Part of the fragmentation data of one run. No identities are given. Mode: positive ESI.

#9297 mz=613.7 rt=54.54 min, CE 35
203.3 22
423.5 54
512.0 87
567.7 68
577.2 33
584.8 27
595.4 60
596.3 91
604.6 97
613.9 100

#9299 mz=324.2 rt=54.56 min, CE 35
212.2 4
268.2 100

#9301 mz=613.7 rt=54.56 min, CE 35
220.9 10
455.0 11
481.7 16
509.6 25
567.7 24
581.1 10
595.5 100
596.5 58
608.1 14

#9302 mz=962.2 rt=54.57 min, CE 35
540.8 74
579.0 73
690.3 85
692.8 100
723.9 43

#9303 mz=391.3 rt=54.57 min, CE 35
264.4 100

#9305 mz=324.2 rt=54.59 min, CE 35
268.2 100

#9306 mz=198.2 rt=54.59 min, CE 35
81.0 42
82.8 44
95.1 47
96.9 100
110.9 93
114.1 57
121.1 41
156.0 40
157.0 51
180.1 70

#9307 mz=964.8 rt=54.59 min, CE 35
316.5 7
463.6 18
487.3 12
501.1 15
804.1 18
928.0 33
964.4 100

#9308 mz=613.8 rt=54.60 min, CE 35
525.7 96
586.2 100

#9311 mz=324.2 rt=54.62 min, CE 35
268.1 100

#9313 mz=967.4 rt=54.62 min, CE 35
881.0 100
959.2 41

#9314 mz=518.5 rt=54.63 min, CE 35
225.2 25
254.8 27
450.8 43
472.2 31
488.7 33
490.5 46
497.9 28
500.4 100
501.3 66
502.1 35

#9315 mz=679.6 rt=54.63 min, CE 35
349.3 48
661.5 100

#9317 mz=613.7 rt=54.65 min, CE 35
354.7 43
355.4 16
360.9 23
455.4 61
497.3 28
515.2 42
578.1 26
590.3 77
595.1 100
598.1 44

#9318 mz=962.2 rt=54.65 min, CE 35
906.9 100

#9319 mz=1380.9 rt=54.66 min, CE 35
448.3 18
1149.9 100

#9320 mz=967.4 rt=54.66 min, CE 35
871.4 100
931.7 70

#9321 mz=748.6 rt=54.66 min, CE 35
695.0 100

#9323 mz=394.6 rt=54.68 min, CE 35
219.8 11
282.1 20
294.6 12
345.0 21
349.2 12
353.0 14
362.1 10
376.3 100
377.3 71
385.5 27

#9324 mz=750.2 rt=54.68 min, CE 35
570.0 100

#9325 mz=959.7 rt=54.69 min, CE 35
323.3 100
444.9 39
612.0 57
733.4 80

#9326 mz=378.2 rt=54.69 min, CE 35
113.1 20
151.1 28
288.6 33
292.4 25
311.2 38
329.1 18
334.1 25
343.2 37
360.3 100
361.2 51

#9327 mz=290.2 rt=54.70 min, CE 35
112.8 17
149.0 20
181.1 25
195.1 18
212.8 9
226.9 49
245.2 15
258.8 42
271.9 13
273.0 100

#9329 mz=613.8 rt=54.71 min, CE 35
309.2 26
337.3 9
341.4 29
539.0 18
554.3 59
567.4 20
572.9 16
595.4 13
596.2 100
614.0 21

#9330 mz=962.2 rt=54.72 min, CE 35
391.9 20
932.5 42
952.7 100

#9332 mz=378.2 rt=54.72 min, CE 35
271.1 53
277.5 100
289.0 86
297.2 35
310.1 33
315.4 56
328.9 46
337.1 47
360.2 47
361.1 43

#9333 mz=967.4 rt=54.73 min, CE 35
708.2 61
967.6 100

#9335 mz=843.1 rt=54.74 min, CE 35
585.2 100

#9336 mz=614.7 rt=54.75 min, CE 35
175.6 45
199.5 22
371.3 90
381.1 21
541.3 45
571.4 30
581.1 21
593.8 100
596.5 27
597.6 60

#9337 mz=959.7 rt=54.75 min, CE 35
929.2 100
941.1 96

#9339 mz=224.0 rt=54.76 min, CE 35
182.9 100
206.9 21

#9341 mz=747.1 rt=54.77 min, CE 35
513.5 35
678.8 10
689.9 74
711.6 100

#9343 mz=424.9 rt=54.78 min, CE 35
169.2 19
224.1 17
323.2 23
360.7 19
407.5 100

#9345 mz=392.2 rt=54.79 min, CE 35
149.0 52
150.1 100
207.2 34
226.9 33
241.3 37
280.2 33
300.6 34
329.8 37
332.3 74
372.9 48

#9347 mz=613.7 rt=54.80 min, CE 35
308.0 96
445.9 100
479.0 60

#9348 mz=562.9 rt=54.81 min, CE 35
323.6 31
519.3 100
545.2 27

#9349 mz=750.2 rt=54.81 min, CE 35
385.3 43
638.0 57
660.2 100
668.0 31

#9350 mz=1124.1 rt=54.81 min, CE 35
1082.3 100

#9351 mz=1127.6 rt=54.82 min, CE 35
464.8 100
614.2 30
693.4 32
1030.0 41
1127.4 75

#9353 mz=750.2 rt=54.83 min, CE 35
249.3 29
563.0 82
596.9 45
635.1 39
668.8 100

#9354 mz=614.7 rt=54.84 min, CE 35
442.9 33
568.0 55
591.4 100

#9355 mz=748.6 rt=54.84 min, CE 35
596.7 38
612.1 15
702.1 38
730.4 100

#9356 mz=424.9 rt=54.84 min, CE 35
185.9 30
239.2 53
331.3 21
367.7 17
383.2 41
389.3 24
406.2 100
407.3 54

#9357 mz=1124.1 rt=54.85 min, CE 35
402.0 100
1068.3 61
1077.1 32

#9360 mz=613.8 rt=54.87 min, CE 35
213.2 27
353.0 30
462.9 26
467.0 25
541.1 21
551.6 100
568.1 25
587.3 65
596.2 77
604.1 29

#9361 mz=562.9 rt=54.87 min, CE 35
184.5 17
303.7 35
309.3 47
372.2 43
431.5 19
444.1 33
453.0 100
503.1 12
516.1 22
545.3 82

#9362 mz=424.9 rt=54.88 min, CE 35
295.2 13
309.2 14
327.4 16
365.3 13
371.2 29
397.1 15
406.6 51
407.4 100
413.2 17
415.7 14

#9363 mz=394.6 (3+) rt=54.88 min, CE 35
163.2 20
227.5 21
237.2 42
266.1 34
291.3 27
331.3 34
345.1 30
376.0 35
377.4 100
394.2 35

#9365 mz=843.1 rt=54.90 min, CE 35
465.9 12
498.2 11
639.7 100
774.3 13
799.0 22

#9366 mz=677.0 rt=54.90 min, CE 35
581.4 12
645.5 100
658.7 47

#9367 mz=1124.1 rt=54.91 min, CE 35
554.9 60
768.0 63
969.5 100

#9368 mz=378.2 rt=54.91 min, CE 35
145.3 12
195.2 10
223.3 15
289.0 32
304.9 11
341.4 18
342.9 13
355.1 13
360.9 100
361.6 16

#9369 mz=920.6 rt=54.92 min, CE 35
902.3 100
920.5 37

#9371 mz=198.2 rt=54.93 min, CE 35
80.9 55
82.9 100
93.0 36
95.2 46
97.0 76
107.1 46
114.0 37
121.1 46
135.0 37
180.1 73

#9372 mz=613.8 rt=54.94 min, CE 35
288.8 64
464.6 53
595.4 100
597.1 80

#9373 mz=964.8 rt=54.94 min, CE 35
655.0 25
864.8 100

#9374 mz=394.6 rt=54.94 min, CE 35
160.7 54
162.2 51
217.3 89
294.2 50
335.3 100
341.1 17
358.2 67
365.1 34
377.2 84

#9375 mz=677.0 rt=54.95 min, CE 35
289.4 56
350.1 45
533.3 100
616.3 29
658.2 49
676.7 34

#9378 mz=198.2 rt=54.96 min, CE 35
82.9 100
93.0 41
95.1 36
97.0 71
107.1 30
114.2 29
121.0 36
128.0 43
157.0 40
180.0 87

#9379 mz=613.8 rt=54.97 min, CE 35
239.1 60
324.9 22
411.4 33
451.1 25
522.7 100
555.5 41
567.6 56
570.1 64
592.5 34
595.9 57

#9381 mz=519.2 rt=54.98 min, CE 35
166.0 26
206.0 100
220.4 68
299.1 43
307.7 11
384.9 29
404.3 27
482.8 18
490.9 83
502.4 12

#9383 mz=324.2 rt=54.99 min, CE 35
268.1 100

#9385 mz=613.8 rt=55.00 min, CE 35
336.8 54
364.6 48
422.0 46
427.1 30
455.2 32
525.7 99
567.8 100
596.8 46
604.7 67

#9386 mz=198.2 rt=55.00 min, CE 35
69.9 27
81.0 46
82.9 45
92.9 27
97.0 100
106.9 29
121.0 87
125.0 47
157.1 50
179.7 46

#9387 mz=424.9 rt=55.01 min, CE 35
257.3 100
263.2 82
267.1 31
294.6 87
331.5 35
365.4 65
389.3 29
406.1 24

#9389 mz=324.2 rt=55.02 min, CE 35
268.1 100

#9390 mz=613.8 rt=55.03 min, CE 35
297.0 27
343.1 17
520.3 17
569.4 20
595.0 96
597.1 100
613.7 43

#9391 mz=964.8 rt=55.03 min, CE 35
324.9 16
417.4 14
790.1 43
904.9 100
920.9 98
928.1 40
950.3 95

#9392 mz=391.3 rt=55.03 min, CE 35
147.0 8
150.0 36
211.2 25
261.3 36
279.0 10
280.2 100
356.9 11
357.6 13
374.2 26
382.6 17

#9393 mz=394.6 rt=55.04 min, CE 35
137.2 39
235.0 25
236.7 20
249.3 19
335.4 21
341.3 60
353.3 80
359.3 37
363.3 18
377.4 100

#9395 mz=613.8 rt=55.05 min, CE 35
306.7 100
473.2 46

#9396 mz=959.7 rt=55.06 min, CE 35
941.8 100

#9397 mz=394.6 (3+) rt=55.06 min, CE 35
195.3 23
205.1 30
266.2 46
282.9 52
295.4 24
307.3 36
311.3 30
341.2 26
359.2 26
377.4 100

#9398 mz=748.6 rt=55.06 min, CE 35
617.0 35
642.3 100
730.5 69
736.4 61

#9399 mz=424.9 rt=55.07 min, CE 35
199.3 60
234.9 42
283.2 28
285.1 23
339.5 20
360.9 19
364.2 30
388.5 39
407.0 81
415.4 100

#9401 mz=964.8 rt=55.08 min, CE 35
524.5 100

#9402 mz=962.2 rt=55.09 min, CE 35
924.3 89
933.7 100

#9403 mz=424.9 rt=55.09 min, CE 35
209.0 27
239.0 22
240.4 43
277.5 17
328.9 57
331.1 20
335.4 49
406.4 100
407.2 79
416.0 17

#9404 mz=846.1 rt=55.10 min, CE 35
355.3 12
501.2 17
577.3 40
770.0 100
804.4 40
831.2 35

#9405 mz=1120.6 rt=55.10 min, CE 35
520.5 100
1038.3 27
1072.0 17

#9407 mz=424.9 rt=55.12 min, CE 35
177.2 34
280.1 44
289.8 47
300.7 24
365.7 16
369.5 21
370.5 16
375.2 17
405.7 24
407.4 100

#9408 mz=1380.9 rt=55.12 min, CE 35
1376.0 100

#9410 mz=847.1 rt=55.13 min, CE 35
541.9 29
747.5 46
828.4 100
834.7 65

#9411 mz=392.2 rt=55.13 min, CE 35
149.0 100
166.5 12
217.2 11
279.1 21
292.1 19
310.8 11
349.6 13
356.9 28
371.9 11
374.4 36

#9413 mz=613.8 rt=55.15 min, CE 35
485.4 56
494.2 44
507.2 41
567.7 13
577.7 77
578.5 49
580.9 100
595.1 26
596.3 84

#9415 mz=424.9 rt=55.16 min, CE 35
263.8 88
358.9 100

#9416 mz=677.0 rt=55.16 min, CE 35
332.1 60
415.4 47
533.6 10
632.5 89
659.0 100
659.6 29

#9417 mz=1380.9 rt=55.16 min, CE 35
781.1 100
948.6 13
1174.7 20
1285.0 58
1358.0 60

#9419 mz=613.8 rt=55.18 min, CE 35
224.4 73
256.9 57
261.5 41
293.1 58
447.1 59
455.4 34
568.8 63
571.2 58
595.2 100
596.7 73

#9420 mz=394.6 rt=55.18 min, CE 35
130.8 60
193.3 100
267.6 25
300.6 11
307.1 50
344.7 51
346.2 30
359.2 11
376.2 52
377.3 76

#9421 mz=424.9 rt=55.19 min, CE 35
124.1 39
268.2 28
310.0 33
333.4 32
357.7 38
365.3 49
407.0 42
409.2 100
410.6 75

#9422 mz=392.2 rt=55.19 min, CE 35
97.2 15
124.8 33
148.7 43
150.0 28
214.9 18
220.3 22
260.4 14
279.2 76
280.0 100
343.5 23

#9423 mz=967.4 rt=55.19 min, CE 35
430.7 97
586.0 100
846.2 88

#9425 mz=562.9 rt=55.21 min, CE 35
461.4 100
488.6 48
517.6 42
526.1 39
528.1 33
545.3 91

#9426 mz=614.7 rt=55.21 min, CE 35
352.2 41
529.4 21
567.7 100
596.2 30
597.7 45

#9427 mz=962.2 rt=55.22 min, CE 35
324.8 100

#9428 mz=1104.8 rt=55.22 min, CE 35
1073.5 100

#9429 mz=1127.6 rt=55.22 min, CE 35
585.6 26
1085.4 100

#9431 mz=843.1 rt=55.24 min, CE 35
232.6 10
327.5 14
816.9 88
833.8 100

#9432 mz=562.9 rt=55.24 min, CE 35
213.2 51
266.0 95
377.5 100
544.4 51

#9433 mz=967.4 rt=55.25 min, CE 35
536.4 100
709.1 20
838.3 15
952.1 61

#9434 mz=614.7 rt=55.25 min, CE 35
289.5 36
573.8 71
580.7 30
595.6 100
596.8 91

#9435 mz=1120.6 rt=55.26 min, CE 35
878.1 63
988.1 30
1076.7 100
1099.7 57
1102.1 49

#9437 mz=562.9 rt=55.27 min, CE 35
207.2 51
390.5 63
418.4 30
428.7 99
466.2 48
526.2 43
526.9 26
544.4 100

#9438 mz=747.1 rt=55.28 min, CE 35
269.2 64
388.4 96
531.1 24
598.5 26
615.0 27
631.5 28
681.5 92
691.8 81
724.6 35
729.7 100

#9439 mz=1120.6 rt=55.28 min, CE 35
314.2 57
608.2 76
678.1 100
766.2 36
830.5 64
853.7 32
857.9 82
890.2 99
920.3 64
924.0 34

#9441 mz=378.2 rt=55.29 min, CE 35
161.1 9
176.7 11
186.6 8
287.2 8
289.1 32
326.6 10
335.2 9
343.0 22
355.2 19
361.0 100

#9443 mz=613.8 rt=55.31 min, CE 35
186.3 57
242.7 59
380.9 49
455.2 91
486.9 51
522.8 76
540.8 79
558.8 98
571.2 76
595.5 100

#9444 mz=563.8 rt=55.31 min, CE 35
509.7 100

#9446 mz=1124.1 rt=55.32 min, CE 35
299.0 32
431.4 100
634.3 49
791.9 40

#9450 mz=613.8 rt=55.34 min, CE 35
369.3 100
453.1 30
454.9 13
471.2 15
528.2 26
550.6 28

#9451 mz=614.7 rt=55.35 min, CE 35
197.1 11
354.3 25
500.1 10
555.4 44
597.6 27
615.1 100

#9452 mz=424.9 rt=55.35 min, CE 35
276.1 30
311.4 27
323.4 100
325.3 20
333.2 22
407.3 94
415.8 38

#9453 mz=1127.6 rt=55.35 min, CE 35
665.2 50
873.5 100

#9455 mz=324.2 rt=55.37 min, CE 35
212.2 5
268.2 100

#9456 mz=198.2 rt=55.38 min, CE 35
80.9 59
83.0 100
96.9 58
107.0 31
111.1 30
114.1 38
128.1 30
156.0 36
170.4 27
181.0 27

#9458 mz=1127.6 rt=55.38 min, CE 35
741.6 39
1071.1 100

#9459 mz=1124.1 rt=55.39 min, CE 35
473.4 100

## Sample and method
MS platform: LTQ-FT (Thermo Fisher Scientific)
Sample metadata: blank or medium control
Data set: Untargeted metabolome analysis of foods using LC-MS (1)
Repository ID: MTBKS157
